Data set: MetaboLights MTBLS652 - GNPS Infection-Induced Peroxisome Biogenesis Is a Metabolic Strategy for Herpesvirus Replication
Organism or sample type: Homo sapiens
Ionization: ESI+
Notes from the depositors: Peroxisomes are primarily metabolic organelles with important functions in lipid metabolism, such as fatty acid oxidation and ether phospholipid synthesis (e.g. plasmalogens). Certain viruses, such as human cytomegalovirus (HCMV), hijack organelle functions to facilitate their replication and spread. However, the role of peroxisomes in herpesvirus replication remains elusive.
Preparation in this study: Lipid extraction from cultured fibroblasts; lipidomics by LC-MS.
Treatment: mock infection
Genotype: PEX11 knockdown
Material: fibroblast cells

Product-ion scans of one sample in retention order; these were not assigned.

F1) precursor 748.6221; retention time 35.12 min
730.3824 100
607.3561 43
429.1577 24
431.1180 22
364.1704 21
714.4228 16
490.9923 14
649.1273 13
283.1676 12
650.3001 12
682.1639 12
416.2090 10
573.0571 9
698.9946 9
605.1279 9
680.7783 8
667.0423 8
491.7842 8

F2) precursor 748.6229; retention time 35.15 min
730.5051 100
364.2303 48
682.1373 35
607.4038 34
492.9364 23
649.1585 21
357.0061 21
432.6785 19
729.6317 16
490.7836 14
727.8969 14
416.7283 13
684.8174 11
281.0069 9
703.5311 9
613.1533 8
714.5536 7
716.3725 7

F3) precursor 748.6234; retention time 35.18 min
730.2189 100
356.9880 33
607.3070 31
430.8389 21
364.2387 20
719.4582 17
432.8828 17
595.7350 16
729.2682 11
703.8622 10
684.8322 9
416.0468 8
702.9429 8
432.3192 8
725.1905 7
730.8661 7
568.2800 7
713.9510 7

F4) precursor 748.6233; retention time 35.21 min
730.6749 100
607.2579 80
364.2139 43
730.0469 33
701.8193 26
563.6495 24
607.9518 16
430.9242 16
703.4669 14
685.0837 14
619.3372 14
431.9526 14
729.2801 14
361.8779 13
664.1192 12
429.7792 12
490.1951 12
572.2050 10

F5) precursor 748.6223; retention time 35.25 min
730.7526 100
364.2304 90
607.2979 85
429.9342 40
432.8425 36
490.8192 32
729.4990 28
740.0881 26
385.1640 25
390.2069 23
430.9335 22
407.4556 20
698.9191 20
428.9128 20
730.1613 20
714.4052 18
699.6304 15
510.2108 14

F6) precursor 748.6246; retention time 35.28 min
730.1206 100
607.2283 70
730.7159 52
682.0453 40
649.2924 37
699.2037 34
432.9079 34
714.4761 26
639.7423 21
357.1225 19
364.1233 19
356.1298 18
492.8705 17
492.2510 16
702.1160 15
731.3718 14
416.8611 13
429.8773 13

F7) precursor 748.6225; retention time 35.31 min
730.3452 100
430.9295 49
681.9062 49
731.1087 37
364.0954 37
607.0080 37
633.3953 31
385.1964 26
607.5432 26
712.6624 24
683.0833 21
356.9512 21
490.8371 18
381.9186 17
728.1995 16
356.0062 16
432.7806 14
713.4217 14

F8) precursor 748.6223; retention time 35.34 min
730.2183 100
607.4497 57
492.8228 38
730.7853 35
364.0817 25
698.9893 20
431.8945 19
433.0633 17
430.7261 15
385.1137 14
431.2469 14
690.5742 12
713.5093 11
547.4561 11
682.0884 10
490.9471 9
620.2021 9
687.8729 8

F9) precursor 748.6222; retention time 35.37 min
730.5987 100
682.4016 22
431.5226 21
607.5723 19
606.2615 18
701.8140 17
712.8857 16
714.3209 15
551.5769 15
355.8349 11
270.9616 11
296.8689 11
266.2119 10
640.7882 9
414.9532 9
492.7770 9
637.0397 8
563.3734 8

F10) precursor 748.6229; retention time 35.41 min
730.2886 100
607.2430 98
681.9783 68
730.7960 57
492.9485 51
717.8437 34
714.6506 31
390.0323 27
357.9578 26
683.0508 26
355.9169 22
364.0027 22
430.7585 21
484.3763 21
702.2034 20
736.8790 20
604.2864 16
432.9708 16

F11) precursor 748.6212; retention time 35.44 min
730.3534 100
606.9531 31
649.1145 24
607.4720 21
613.1569 17
640.8336 16
382.1812 14
431.0170 14
431.7452 14
363.8352 13
414.8304 13
682.0093 12
682.9166 12
714.4177 12
402.2819 11
492.5771 11
428.9393 10
548.0396 10

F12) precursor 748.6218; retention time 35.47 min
730.2431 100
607.4265 62
364.1573 35
266.1458 21
640.7272 21
431.8961 20
681.6968 20
714.9736 19
630.9305 16
429.8718 16
429.0030 14
657.2471 13
685.2538 11
729.2869 9
490.8031 9
385.2969 9
563.0341 9
682.1978 9

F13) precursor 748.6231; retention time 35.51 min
730.5735 100
714.4135 34
607.5754 34
649.2509 26
729.7639 23
364.1550 21
430.9779 20
432.7603 18
682.0395 15
702.9371 15
431.8510 15
688.9995 14
341.9755 13
416.8780 12
624.7053 11
637.5430 10
658.9512 10
704.2243 9

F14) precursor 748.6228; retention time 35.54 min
730.1804 100
430.7774 53
730.8371 48
682.0526 41
429.9211 25
432.3760 22
714.2019 20
606.9357 18
432.9139 18
364.3206 16
729.2533 16
390.3581 15
492.9562 13
281.1288 10
482.1144 10
628.9633 10
419.0537 9
702.2816 9

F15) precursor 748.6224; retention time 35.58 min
730.5465 100
607.3112 49
682.2352 26
364.1368 21
623.6362 20
492.7990 20
432.9535 19
430.8665 19
649.2711 19
714.7563 18
729.6567 13
300.7372 13
681.1026 12
702.9822 11
687.9532 10
250.9616 10
648.7032 9
635.3675 9

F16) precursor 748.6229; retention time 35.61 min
730.6263 100
730.0423 82
431.0293 40
607.2554 29
649.0806 26
416.7451 26
702.4155 22
490.9120 20
430.3849 20
364.0836 20
564.8340 17
492.9370 16
357.0339 16
731.7114 16
685.3358 15
432.8452 15
695.0415 15
534.1155 14

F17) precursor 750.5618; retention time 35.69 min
626.4584 100
732.1464 19
390.1783 17
705.3081 10
704.4740 6
701.4427 5
364.2470 5
387.1330 4
718.5382 4
700.8572 4
381.1350 3
463.1954 3
586.4031 3
433.8820 3
663.3659 3
576.7061 2
522.0320 2
733.3683 2

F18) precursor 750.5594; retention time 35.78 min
626.4566 100
732.5621 19
390.2701 18
364.2381 12
705.2899 8
731.9681 7
256.8351 7
686.2744 5
687.1678 4
509.0790 4
720.3994 4
713.8617 3
604.2065 3
292.0271 3
632.9475 3
631.0411 3
706.6216 2
669.2044 2

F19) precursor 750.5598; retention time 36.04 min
626.4434 100
390.0889 39
732.0735 31
686.4132 15
703.6037 14
361.2539 13
387.2504 7
364.2518 7
689.5339 5
273.0888 5
367.4468 4
622.4496 4
463.2818 4
727.8759 4
429.1964 4
608.7938 4
708.0468 3
517.1160 3

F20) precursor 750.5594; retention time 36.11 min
626.4484 100
390.2375 32
663.1836 15
705.2147 8
584.1822 8
709.0088 7
651.0936 7
450.2495 5
604.7146 5
567.2806 5
366.2969 5
518.2819 4
628.4625 4
387.2112 4
660.1092 4
712.3733 4
704.2231 4
687.0523 4

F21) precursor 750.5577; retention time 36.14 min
626.4768 100
390.1851 37
608.5397 14
361.2615 11
609.2173 9
615.4467 8
741.5898 8
591.6982 7
630.0431 7
646.6691 7
364.1654 6
597.1271 6
685.8859 5
564.9529 5
709.4397 5
732.7047 5
359.1756 5
673.3574 5

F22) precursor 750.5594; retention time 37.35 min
390.2203 100
732.2184 97
729.6269 40
714.9576 30
369.1840 28
651.2393 26
364.1242 25
359.1514 24
344.9979 23
704.0014 22
387.0779 21
479.9566 21
661.9580 21
721.1656 21
555.5270 19
701.2020 19
740.7834 18
526.4937 17

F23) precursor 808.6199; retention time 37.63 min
420.1200 100
389.1906 21
322.2452 17
392.1256 16
790.2827 10
446.2080 5
417.1964 5
294.1716 2
420.7017 2
749.2413 2
667.1482 2
474.0170 1

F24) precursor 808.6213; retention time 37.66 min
420.1268 100
389.2041 25
322.1902 15
392.1090 14
446.2011 7
790.3749 6
417.1303 6
294.2523 2
667.3770 2
475.8606 1

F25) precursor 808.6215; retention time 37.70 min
420.1133 100
389.1023 22
392.1024 17
322.2351 15
790.1113 7
790.6133 6
417.3064 6
446.1988 5
294.2209 3
420.7035 3
667.0338 3

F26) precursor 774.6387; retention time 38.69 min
633.2413 100
755.9475 57
756.6200 55
745.3266 45
735.0745 26
390.1823 26
589.3299 14
675.0366 13
645.2927 12
732.2791 11
614.7925 10
682.1272 10
428.7844 9
686.1348 9
716.3707 9
598.6953 9
684.3680 8
644.0419 8

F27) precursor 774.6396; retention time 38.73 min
755.2608 100
633.4098 99
755.9318 60
390.0007 24
478.2394 17
306.8024 13
613.2203 13
757.6063 12
756.4417 11
368.9550 11
742.5409 11
745.8882 11
656.3367 10
600.6065 10
505.4487 9
656.9653 9
435.2854 8
492.3817 8

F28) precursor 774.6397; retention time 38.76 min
633.4464 100
657.5336 84
756.3644 72
755.6081 34
656.5452 31
536.1014 18
755.0381 18
390.2152 14
738.5327 11
515.5443 11
763.9206 10
695.1320 9
445.0406 9
477.5511 8
754.1994 8
529.9440 7
727.5508 6
659.9561 6

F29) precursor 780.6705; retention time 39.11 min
737.2650 100
264.0692 91
600.5196 62
736.7610 60
644.2625 28
762.3655 26
617.0403 25
420.1965 22
720.9009 18
715.3245 13
663.0973 12
762.9487 12
699.5233 10
354.2951 9
442.3684 9
599.7050 9
750.6219 8
617.9108 8

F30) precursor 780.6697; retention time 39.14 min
737.1767 100
264.1898 66
763.2636 20
600.3160 11
278.1153 11
762.5369 10
699.4664 9
737.7733 9
647.2118 9
250.0573 8
618.4532 8
420.1101 8
720.1249 8
390.2541 7
515.0074 6
745.2964 6
599.3716 6
633.3614 5
